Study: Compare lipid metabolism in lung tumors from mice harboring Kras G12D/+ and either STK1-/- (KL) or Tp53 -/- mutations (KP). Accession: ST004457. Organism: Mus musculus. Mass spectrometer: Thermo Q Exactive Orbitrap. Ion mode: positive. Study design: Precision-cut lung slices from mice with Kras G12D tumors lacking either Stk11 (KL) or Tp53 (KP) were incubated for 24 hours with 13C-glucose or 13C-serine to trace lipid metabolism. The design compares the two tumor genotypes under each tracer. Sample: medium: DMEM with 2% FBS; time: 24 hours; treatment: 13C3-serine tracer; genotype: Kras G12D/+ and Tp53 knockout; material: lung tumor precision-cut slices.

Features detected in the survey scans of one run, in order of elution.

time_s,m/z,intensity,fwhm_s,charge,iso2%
650,828.537,5.9e5,15,-,-
651,926.574,3.1e6,6,1,-
651,801.551,1.2e6,4,1,-
651,726.527,5.6e5,5,1,-
651,965.694,5.1e5,4,1,-
652,909.547,1.8e6,6,1,-
652,1606.041,1.4e6,5,1,-
652,1559.052,7.7e5,5,1,-
652,872.760,7.1e5,18,-,-
652,1564.006,6.2e5,4,1,-
652,777.573,5.8e5,5,-,-
652,1542.025,3.3e6,5,1,52
652,828.563,1.6e6,6,1,-
652,809.542,1.4e6,5,1,-
652,798.563,1.2e6,12,-,-
652,806.564,1.1e6,4,1,-
652,845.590,1.1e6,6,1,-
652,706.537,1.1e6,26,-,-
652,1582.041,8.9e5,4,1,71
652,1535.052,7.9e5,5,1,-
652,1540.005,6.4e5,6,1,-
652,1449.015,6.1e5,6,1,-
652,539.486,5.7e5,6,-,-
652,829.539,5.5e5,14,-,-
653,1516.007,1.7e6,6,1,-
653,885.807,1.2e6,48,-,-
653,1567.027,7.4e5,5,-,-
653,729.505,7.0e5,5,1,-
653,1176.797,6.2e5,8,1,-
653,792.516,5.2e5,5,-,-
653,1518.024,4.5e6,5,1,47
653,1632.055,2.0e6,6,1,53
653,1511.052,1.9e6,5,1,60
653,1608.054,1.6e6,6,1,42
653,1243.751,7.3e5,10,-,-
653,1354.973,5.9e5,4,1,-
653,626.214,5.1e5,6,-,-
654,750.563,5.3e6,5,1,12
654,538.482,1.5e6,7,-,-
654,785.473,7.3e5,6,1,-
654,1527.047,7.0e5,5,1,55
654,686.181,5.3e5,4,-,-
654,793.498,1.5e6,7,1,-
654,994.784,1.2e6,36,-,-
654,712.644,8.6e5,28,-,-
654,1656.054,7.5e5,7,1,51
654,735.499,7.3e5,16,-,-
654,1649.083,6.2e5,4,1,61
654,844.613,5.8e5,5,-,-
654,806.532,5.6e5,4,1,-
655,785.542,1.6e6,5,1,-
655,1244.784,1.2e6,5,1,32
655,862.624,1.1e6,7,1,-
655,737.639,6.5e5,8,1,-
655,1155.768,5.8e5,9,-,-
655,761.542,1.2e6,4,1,-
655,1169.784,1.2e6,8,-,-
655,1209.745,8.0e5,4,-,-
655,744.516,7.2e5,5,1,-
656,690.505,2.7e6,12,1,-
656,808.511,2.6e6,14,-,-
656,876.791,1.6e6,46,-,-
656,566.417,1.4e6,6,1,-
656,907.529,1.3e6,7,1,-
656,768.516,1.1e6,5,1,-
656,762.516,8.1e5,12,-,-
656,910.579,6.6e5,5,1,28
656,857.777,5.9e5,13,-,-
656,796.547,1.1e6,5,1,-
656,714.505,1.0e6,6,-,-
656,995.788,8.5e5,34,-,-
656,777.525,6.2e5,7,-,-
657,634.480,5.4e6,6,1,10
657,1024.677,8.0e5,4,1,-
657,758.532,6.8e5,5,1,-
657,838.558,4.1e6,5,1,14
657,811.521,2.6e6,12,1,12
657,1249.738,1.3e6,5,1,39
657,752.542,1.1e6,5,-,-
658,649.518,4.2e6,11,1,-
658,763.521,2.6e6,12,-,-
658,794.722,2.5e6,43,-,-
658,809.515,2.0e6,12,1,-
658,821.532,1.5e6,4,1,-
658,735.516,6.9e5,6,1,-
658,664.602,6.3e5,15,-,-
658,784.511,4.6e6,10,1,-
658,563.503,4.0e6,6,1,-
658,612.591,3.8e6,18,1,-
658,760.511,3.1e6,12,1,-
658,757.574,2.9e6,5,1,13
658,849.693,1.8e6,10,1,21
658,677.691,9.2e5,4,1,-
659,990.956,1.8e6,5,1,31
659,776.522,1.1e6,5,-,-
659,900.712,9.2e5,16,-,-
659,955.590,9.0e5,5,1,-
659,825.693,8.9e5,10,1,-
659,713.510,7.6e5,5,-,-
659,715.509,5.6e5,6,-,-
659,1193.784,5.5e5,10,-,-
659,787.521,2.4e6,16,-,-
660,828.559,1.3e6,5,-,-
660,786.517,9.5e5,10,-,-
660,749.532,8.0e5,3,1,-
660,676.527,6.0e5,5,-,-
660,705.552,7.9e5,5,-,-
661,730.527,1.8e6,10,-,-
661,637.518,1.7e6,6,-,-
661,1451.031,1.7e6,5,1,53
661,914.574,1.5e6,5,1,-
661,811.531,1.2e6,13,-,-
661,819.514,1.1e6,4,-,-
661,788.525,1.0e6,10,1,-
661,897.547,9.7e5,4,1,-
661,1425.015,9.4e5,5,1,57
661,1475.030,9.3e5,4,1,48
661,1458.037,7.5e5,3,1,-
661,673.589,6.2e5,9,-,-
661,802.519,6.2e5,5,1,-
662,1356.005,5.5e6,4,1,34
662,886.579,3.0e6,5,1,18
662,931.591,1.9e6,5,1,-
662,652.537,1.1e6,8,-,-
662,891.535,1.1e6,4,1,-
662,764.524,1.1e6,10,1,-
662,549.523,5.4e5,10,-,-
663,873.547,3.4e6,4,1,14
663,911.563,1.2e6,7,1,-
663,849.547,1.2e6,5,1,-
663,929.593,9.7e5,8,1,-
663,834.527,7.7e5,12,-,-
663,638.521,7.1e5,5,-,-
663,513.536,5.0e5,4,-,-
663,890.574,4.5e6,5,1,11
663,705.722,1.5e6,4,1,-
663,866.574,1.4e6,4,1,-
663,837.641,1.3e6,5,1,-
663,772.547,1.0e6,8,1,-
663,867.535,8.4e5,4,-,-
663,854.646,7.2e5,4,-,-
663,973.724,5.3e5,10,-,-
664,753.543,1.9e6,15,1,-
664,899.708,1.3e6,12,-,-
664,862.578,9.6e5,4,1,-
664,748.547,3.5e6,10,1,-
664,1081.698,2.7e6,5,1,29
664,696.474,2.6e6,4,1,13
664,821.552,1.7e6,5,-,-
664,731.737,1.7e6,3,1,-
664,969.607,6.6e5,5,1,-
664,1208.803,6.1e5,9,-,-
664,1016.971,5.7e5,4,1,-
665,1401.015,3.5e6,4,1,33
665,613.271,2.3e6,5,1,-
665,561.523,1.2e6,6,1,-
665,1568.063,5.5e5,4,1,-
665,1183.799,2.4e6,6,1,38
665,1065.703,1.4e6,5,1,-
665,1223.794,9.4e5,5,1,49
666,1446.025,3.4e6,4,1,40
666,649.400,1.4e6,5,1,-
666,949.699,7.7e5,3,1,-
666,1463.052,7.1e5,4,1,-
666,636.459,6.1e5,6,-,-
666,1199.794,2.0e6,5,1,25
666,572.430,1.4e6,7,1,-
666,899.788,6.9e5,44,-,-
666,776.579,6.6e5,5,1,-
666,658.524,6.4e5,6,1,-
667,745.497,4.0e6,6,1,-
667,840.574,2.2e6,8,1,12
667,1560.056,2.1e6,4,1,48
667,945.606,1.5e6,4,1,-
667,793.547,1.3e6,5,-,-
667,736.547,5.5e5,5,-,-
667,948.025,5.2e5,5,-,-
667,1468.007,5.2e5,5,1,-
667,1033.733,4.4e6,5,1,20
667,805.536,2.0e6,5,-,-
667,1175.794,1.1e6,6,1,60
667,1032.726,6.5e5,5,-,-
667,1015.722,5.6e5,5,-,-
667,736.584,5.5e5,4,-,-
667,1674.088,5.4e5,4,1,81
668,778.558,2.0e6,5,1,-
668,723.538,1.5e6,6,1,-
668,810.527,1.4e6,17,-,-
668,709.608,1.2e6,6,-,-
668,823.546,1.1e6,8,1,-
668,802.558,8.7e5,4,1,-
668,750.563,7.7e5,4,1,-
668,1424.068,7.5e5,4,1,-
668,1263.829,7.5e5,6,1,-
668,948.329,5.5e5,11,1,-
668,589.518,4.1e6,10,1,11
668,802.537,1.9e6,6,1,18
668,761.532,1.1e6,4,-,-
668,775.547,7.8e5,9,-,-
668,739.525,7.2e5,12,-,-
668,732.596,5.1e5,4,-,-
669,657.234,2.6e6,6,-,-
669,1229.771,2.1e6,5,1,36
669,817.578,9.4e5,5,-,-
669,659.511,9.3e5,6,1,-
669,790.538,6.5e5,8,1,-
669,639.534,6.1e5,8,-,-
669,947.523,5.6e5,6,-,-
669,611.539,4.8e6,5,1,10
669,1024.676,3.8e6,5,1,23
669,769.547,2.0e6,4,1,-
669,960.532,1.5e6,4,2,-
669,1427.031,1.2e6,6,1,-
669,732.553,1.2e6,14,1,-
669,757.536,9.7e5,7,1,-
669,530.287,7.1e5,4,-,-
669,512.276,6.8e5,4,-,-
669,960.715,5.9e5,4,-,-
669,916.590,5.2e5,5,-,-
670,972.790,6.8e5,29,-,-
670,924.269,5.5e5,4,-,-
670,679.448,3.5e6,5,1,16
670,1472.041,1.2e6,4,1,37
670,1586.072,1.1e6,6,1,56
671,1450.083,7.5e5,4,1,44
671,813.538,6.4e5,9,1,-
671,1520.038,1.4e6,3,1,43
671,722.587,8.0e5,7,-,-
671,764.506,6.1e5,14,-,-
672,708.552,2.7e6,6,1,-
672,677.558,2.2e6,6,1,-
672,1515.084,1.8e6,3,1,42
672,698.556,8.3e5,8,-,-
672,786.527,1.0e6,14,-,-
672,615.534,7.6e5,5,-,-
672,736.510,6.2e5,7,-,-
673,726.503,4.7e6,7,1,-
673,1408.036,3.1e6,4,1,37
673,721.584,2.1e6,5,-,-
673,1612.087,1.2e6,5,1,-
673,1193.784,7.5e5,9,1,-
673,1677.115,6.4e5,3,1,-
674,897.621,1.8e6,5,1,-
674,1660.087,1.7e6,3,1,-
674,679.565,1.1e6,6,-,-
674,847.568,8.6e5,6,-,-
674,663.478,7.6e5,8,-,-
674,622.479,5.7e5,8,-,-
674,774.563,3.6e6,6,1,13
674,933.545,1.7e6,4,1,-
675,1636.088,2.9e6,4,1,49
675,1169.784,2.5e6,7,1,40
675,1213.809,5.7e5,8,1,-
675,763.558,5.3e5,5,-,-
675,789.536,5.1e5,9,-,-
675,881.777,1.8e6,30,-,-
675,795.725,1.3e6,41,-,-
675,647.421,1.0e6,4,1,-
675,1477.045,8.1e5,4,1,-
675,758.568,8.0e5,6,-,-
675,978.829,6.2e5,8,-,-
675,746.532,5.5e5,5,-,-
676,875.788,4.0e6,54,-,-
676,1767.147,1.0e6,5,-,-
676,1228.829,9.3e5,8,-,-
676,587.539,8.7e5,4,-,-
676,856.773,8.1e5,30,-,-
676,1653.113,6.7e5,5,1,-
676,975.616,6.6e5,5,-,-
676,760.547,5.3e5,5,-,-
676,870.753,3.4e6,28,1,-
676,1207.800,2.9e6,5,1,39
676,852.553,2.4e6,5,1,99
676,734.568,2.2e6,18,-,-
676,662.475,1.5e6,8,-,-
676,1591.077,7.6e5,6,1,-
676,882.570,6.5e5,5,-,-
676,736.584,5.5e5,3,-,-
677,878.798,3.8e6,52,1,16
677,583.323,1.6e6,6,1,-
677,603.292,8.6e5,5,-,-
677,672.540,6.7e5,6,1,-
677,513.536,5.8e5,5,-,-
677,686.511,5.6e5,6,-,-
677,796.729,5.4e5,5,-,-
677,909.545,5.3e6,8,1,-
677,675.589,3.9e6,5,1,-
677,930.790,2.9e6,28,1,-
677,1791.147,1.8e6,5,1,68
677,974.816,1.8e6,27,1,-
677,1768.150,1.5e6,5,1,-
677,977.826,8.9e5,20,-,-
678,1750.120,3.5e6,5,1,59
678,809.605,3.2e6,5,1,14
678,953.825,1.7e6,17,-,-
678,692.592,9.6e5,3,-,-
678,858.754,8.2e5,6,-,-
678,1650.086,8.2e5,9,-,-
678,1593.088,6.1e5,10,-,-
678,669.636,3.3e6,38,1,-
678,1227.825,9.1e5,8,-,-
678,1662.101,8.6e5,11,-,-
678,822.562,7.1e5,4,-,-
678,933.799,6.5e5,21,-,-
678,686.555,5.4e5,4,-,-
678,531.547,5.3e5,6,-,-
678,824.749,5.2e5,8,-,-
679,828.553,3.7e6,5,1,-
679,832.569,2.2e6,14,1,21
679,512.196,1.8e6,6,-,-
679,727.574,1.6e6,5,-,-
679,649.400,1.5e6,5,1,-
679,794.552,9.8e5,5,1,-
679,712.526,7.4e5,4,-,-
679,1210.816,6.3e5,7,-,-
679,1161.814,5.1e5,6,-,-
679,1479.060,8.5e5,12,1,-
679,1726.115,8.1e5,7,1,47
679,1159.800,7.9e5,3,-,-
679,811.527,7.0e5,3,-,-
680,932.796,1.0e6,9,-,-
680,844.614,8.9e5,6,1,-
680,1649.082,7.5e5,11,-,-
680,823.547,4.2e6,4,1,19
680,765.536,4.1e6,13,1,24
680,742.536,2.5e6,17,1,-
680,873.620,2.2e6,6,1,-
680,856.594,2.0e6,6,1,-
680,1026.693,1.9e6,6,1,35
680,565.518,1.4e6,5,1,-
680,887.004,1.3e6,5,1,-
680,760.200,1.3e6,4,-,-
680,813.976,1.1e6,5,1,-
680,1618.096,1.0e6,5,-,-
680,761.200,1.0e6,3,1,-
680,721.645,1.0e6,10,-,-
680,1663.108,9.2e5,6,1,-
680,1261.813,8.6e5,5,1,-
680,1627.950,7.5e5,5,-,-
680,1458.052,7.2e5,7,1,-
680,686.475,6.5e5,7,1,-
680,882.781,6.1e5,24,-,-
680,520.508,5.8e5,6,-,-
680,865.794,5.4e5,19,-,-
681,1723.099,6.1e5,7,1,-
681,970.718,5.7e5,7,1,-
681,1686.102,5.3e5,3,-,-
681,805.574,1.7e6,7,-,-
681,737.494,1.2e6,6,-,-
681,786.506,5.2e5,5,-,-
682,1699.099,1.2e6,8,1,-
682,1617.094,1.1e6,5,-,-
682,814.477,1.1e6,6,-,-
682,798.530,9.9e5,5,-,-
682,1553.078,8.0e5,6,1,-
682,563.539,7.6e5,6,-,-
682,1651.090,5.7e5,10,-,-
682,1481.069,5.4e5,6,-,-
682,662.511,4.0e6,6,1,-
682,1505.078,3.0e6,4,1,55
682,1484.068,2.6e6,4,1,52
682,764.533,2.2e6,9,-,-
682,1434.052,1.6e6,6,1,-
682,1508.069,7.6e5,4,1,-
682,1675.097,7.2e5,6,1,-
682,1626.945,5.5e5,6,-,-
682,1611.082,5.4e5,4,-,-
683,736.490,2.9e6,5,-,-
683,1529.077,1.4e6,4,1,53
683,776.521,1.2e6,5,1,-
683,1422.052,8.2e5,4,1,-
683,821.531,7.7e5,5,1,-
683,954.830,7.3e5,21,-,-
683,806.577,7.3e5,6,-,-
683,842.561,6.1e5,7,-,-
683,1567.075,6.1e5,6,-,-
683,787.526,5.6e5,12,-,-
683,797.530,1.5e6,7,-,-
683,796.548,1.3e6,7,1,-
683,666.532,8.4e5,5,-,-
683,694.479,7.8e5,7,-,-
683,1587.083,7.1e5,5,1,74
683,858.524,5.7e5,6,-,-
683,861.534,5.2e5,5,-,-
684,813.573,1.6e6,4,1,-
684,824.578,8.7e5,7,-,-
684,814.595,7.7e5,5,-,-
684,1624.076,5.0e5,9,-,-
685,987.521,1.5e6,5,1,-
685,736.585,1.1e6,4,-,-
685,923.638,9.5e5,7,1,-
685,772.546,9.2e5,6,1,-
685,811.530,6.7e5,7,-,-
685,1652.095,5.7e5,12,-,-
685,517.446,5.5e5,59,-,-
685,753.523,2.4e6,8,-,-
685,982.566,1.8e6,5,1,-
685,698.557,5.4e5,3,-,-
686,715.575,1.8e6,7,1,-
686,834.525,1.5e6,9,1,-
